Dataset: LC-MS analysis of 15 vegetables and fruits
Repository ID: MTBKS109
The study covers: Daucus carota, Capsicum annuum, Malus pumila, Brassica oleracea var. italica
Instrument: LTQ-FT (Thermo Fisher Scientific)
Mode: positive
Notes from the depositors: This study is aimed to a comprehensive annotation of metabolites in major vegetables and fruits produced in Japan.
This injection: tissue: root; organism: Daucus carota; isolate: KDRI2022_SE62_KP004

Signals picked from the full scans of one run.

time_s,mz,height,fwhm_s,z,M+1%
1186,216.123,1.7e4,221,-,-
1186,172.169,9.7e3,51,-,-
1198,324.206,3.4e4,555,-,-
1198,362.143,2.9e4,97,-,-
1198,294.262,6.2e3,38,-,-
1200,365.103,5.2e3,25,-,-
1204,382.083,5.7e3,17,-,-
1207,163.060,2.0e4,101,-,-
1207,325.209,9.6e3,10,-,-
1210,297.082,1.2e4,75,-,-
1210,198.185,9.8e3,66,-,-
1215,614.738,7.7e4,63,-,-
1215,610.565,4.3e4,24,-,-
1215,450.196,2.6e4,16,-,-
1215,847.066,2.5e4,40,-,-
1215,751.774,2.5e4,51,-,-
1218,750.205,7.5e4,24,-,-
1218,612.646,6.8e4,85,-,-
1218,747.087,5.5e4,111,-,-
1218,962.240,3.2e4,125,-,-
1218,959.678,2.4e4,89,-,-
1218,749.420,1.6e4,40,-,-
1223,187.023,5.9e4,13,-,-
1223,242.990,4.9e4,13,-,-
1227,193.034,6.0e4,18,-,-
1227,210.060,3.7e4,17,-,-
1227,336.128,3.6e4,59,-,-
1227,846.068,1.8e4,66,-,-
1231,223.107,1.7e4,26,-,-
1231,615.429,8.2e3,33,-,-
1236,256.129,5.2e4,17,-,-
1236,470.143,2.5e4,17,-,-
1236,165.055,1.1e4,81,-,-
1240,363.154,2.1e4,35,-,-
1256,477.125,1.5e4,110,-,-
1256,522.220,1.1e4,74,-,-
1260,522.378,1.7e4,60,-,-
1260,436.339,1.2e4,76,-,-
1267,843.094,3.1e4,154,-,-
1267,967.414,2.0e4,44,-,-
1267,562.077,1.2e4,27,-,-
1270,748.641,3.3e4,57,-,-
1270,312.164,3.1e4,85,-,-
1270,418.314,1.4e4,82,-,-
1273,636.269,1.9e4,79,-,-
1273,380.298,1.5e4,58,-,-
1276,173.128,1.3e4,66,-,-
1279,263.196,1.2e4,25,-,-
1282,476.217,9.3e3,40,-,-
1284,132.102,4.8e4,77,-,-
1284,637.278,1.0e4,22,-,-
1288,307.149,1.8e4,24,-,-
1288,198.185,1.1e4,59,-,-
1292,266.196,1.9e4,74,-,-
1296,261.144,4.3e4,27,-,-
1296,308.077,1.0e4,20,-,-
1301,259.092,6.2e4,23,-,-
1301,294.154,1.4e4,59,-,-
1305,340.196,2.0e4,13,-,-
1305,751.773,1.4e4,26,-,-
1312,964.822,1.9e4,38,-,-
1312,1104.633,1.0e4,26,-,-
1326,325.112,1.0e4,85,-,-
1326,847.062,9.9e3,44,-,-
1326,344.090,8.0e3,24,-,-
1332,473.240,6.5e3,43,-,-
1335,358.172,6.9e3,14,-,-
1338,391.283,1.2e4,168,-,-
1338,263.195,4.7e3,30,-,-
1343,959.681,9.3e3,30,-,-
1343,751.771,9.0e3,27,-,-
1343,325.211,6.0e3,31,-,-
1349,172.169,8.1e3,30,-,-
1349,297.081,6.0e3,28,-,-
1353,439.119,9.5e3,19,-,-
1356,613.692,2.0e4,23,-,-
1359,613.162,5.5e3,17,-,-
1379,287.221,1.0e4,171,-,-
1382,297.082,4.9e3,44,-,-
1390,436.341,1.2e4,111,-,-
1394,358.170,5.1e3,31,-,-
1399,846.076,8.8e3,25,-,-
1399,325.210,6.4e3,30,-,-
1407,308.091,1.6e4,64,-,-
1411,611.605,8.2e3,28,-,-
1417,477.121,8.6e3,46,-,-
1417,478.141,7.4e3,24,-,-
1423,307.082,1.4e4,17,-,-
1426,336.128,3.3e4,28,-,-
1426,418.316,3.2e4,36,-,-
1426,475.221,2.7e4,44,-,-
1426,294.153,1.3e4,17,-,-
1428,319.149,2.9e4,51,-,-
1430,381.079,3.9e4,208,-,-
1430,448.207,2.3e4,17,-,-
1433,610.567,6.7e4,36,-,-
1433,266.196,2.8e4,49,-,-
1436,578.296,6.8e4,24,-,-
1436,532.259,6.0e4,12,-,-
1436,967.412,4.9e4,38,-,-
